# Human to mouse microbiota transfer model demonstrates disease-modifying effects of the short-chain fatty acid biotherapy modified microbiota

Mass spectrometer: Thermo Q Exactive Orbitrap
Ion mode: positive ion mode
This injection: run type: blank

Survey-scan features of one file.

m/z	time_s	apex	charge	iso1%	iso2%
120.1022	1054	8.7e4	-	-	-
322.8332	1055	1.6e5	-	-	-
272.1727	1055	1.3e5	-	-	-
157.1535	1055	8.7e4	-	-	-
343.1878	1056	3.6e5	-	-	-
100.0759	1056	3.0e5	-	-	-
212.1340	1056	1.6e5	-	-	-
197.1293	1056	1.0e5	-	-	-
227.1394	1056	9.2e4	-	-	-
270.1818	1057	1.8e5	-	-	-
255.1906	1057	9.3e4	-	-	-
215.1760	1057	8.9e4	-	-	-
268.1912	1057	8.8e4	-	-	-
302.8386	1057	8.7e4	-	-	-
177.1028	1058	3.8e5	-	-	-
328.8664	1058	1.1e5	-	-	-
300.8411	1059	3.4e5	-	-	-
340.7188	1059	1.3e5	-	-	-
366.8205	1059	1.3e5	-	-	-
161.0798	1059	1.3e5	-	-	-
214.1192	1060	8.7e4	-	-	-
340.2042	1060	1.4e5	-	-	-
212.1126	1060	1.4e5	-	-	-
350.8478	1060	1.2e5	-	-	-
238.1811	1060	1.1e5	-	-	-
179.1291	1060	8.8e4	-	-	-
212.0688	1061	1.2e5	-	-	-
332.2591	1061	1.1e5	-	-	-
488.7522	1062	1.5e5	-	-	-
212.0789	1062	1.4e5	-	-	-
406.8056	1062	1.3e5	-	-	-
225.1967	1062	1.1e5	-	-	-
212.0586	1063	1.4e5	-	-	-
318.8437	1063	1.4e5	-	-	-
472.7776	1063	1.3e5	-	-	-
466.7641	1063	1.1e5	-	-	-
247.6274	1063	1.1e5	-	-	-
173.0814	1063	1.0e5	-	-	-
574.8056	1063	1.0e5	-	-	-
266.8662	1064	3.6e5	-	-	-
340.1896	1064	2.1e5	-	-	-
340.3162	1064	1.5e5	-	-	-
340.3398	1064	1.1e5	-	-	-
400.7910	1064	1.0e5	-	-	-
424.7757	1064	1.0e5	-	-	-
344.1912	1064	9.6e4	-	-	-
228.9105	1064	9.3e4	-	-	-
228.1236	1064	8.8e4	-	-	-
146.9260	1065	2.0e5	-	-	-
336.2286	1065	1.1e5	-	-	-
166.0650	1065	9.0e4	-	-	-
360.1824	1065	8.7e4	-	-	-
212.1233	1066	1.2e5	-	-	-
252.8711	1066	9.0e4	-	-	-
444.7712	1066	8.8e4	-	-	-
306.8589	1067	1.2e5	-	-	-
307.2138	1067	1.2e5	-	-	-
98.9949	1067	1.1e5	-	-	-
334.8170	1067	9.0e4	-	-	-
258.8852	1068	1.2e5	-	-	-
122.5475	1068	1.0e5	-	-	-
158.1181	1068	9.8e4	-	-	-
142.0509	1068	9.4e4	-	-	-
408.8001	1070	9.9e4	-	-	-
594.7160	1070	9.0e4	-	-	-
324.8592	1072	2.3e5	-	-	-
184.9208	1073	3.8e5	-	-	-
250.8925	1073	3.1e5	-	-	-
242.9113	1073	1.3e5	-	-	-
312.8927	1073	1.0e5	-	-	-
104.1072	1073	9.6e4	-	-	-
284.8675	1074	4.3e5	-	-	-
390.8309	1074	1.6e5	-	-	-
209.1656	1074	1.5e5	-	-	-
276.8871	1074	1.1e5	-	-	-
462.8509	1074	1.0e5	-	-	-
350.8404	1074	1.0e5	-	-	-
134.0816	1074	1.0e5	-	-	-
165.0680	1074	9.6e4	-	-	-
232.1666	1074	8.5e4	-	-	-
239.1499	1077	1.1e5	-	-	-
118.0502	1077	9.3e4	-	-	-
209.0694	1078	1.7e5	-	-	-
450.7892	1080	1.3e5	-	-	-
456.8046	1080	9.6e4	-	-	-
396.8748	1080	8.5e4	-	-	-
308.8856	1081	2.5e5	-	-	-
290.8851	1081	1.2e5	-	-	-
256.2029	1081	1.1e5	-	-	-
174.1131	1081	1.0e5	-	-	-
197.0093	1082	1.0e5	-	-	-
86.0966	1082	1.0e5	-	-	-
198.0770	1082	9.4e4	-	-	-
125.0714	1082	8.9e4	-	-	-
345.1458	1083	9.4e4	-	-	-
474.8057	1083	8.5e4	-	-	-
204.0885	1085	1.3e5	-	-	-
212.0688	1085	1.1e5	-	-	-
179.1075	1085	1.0e5	-	-	-
210.1497	1086	1.2e5	-	-	-
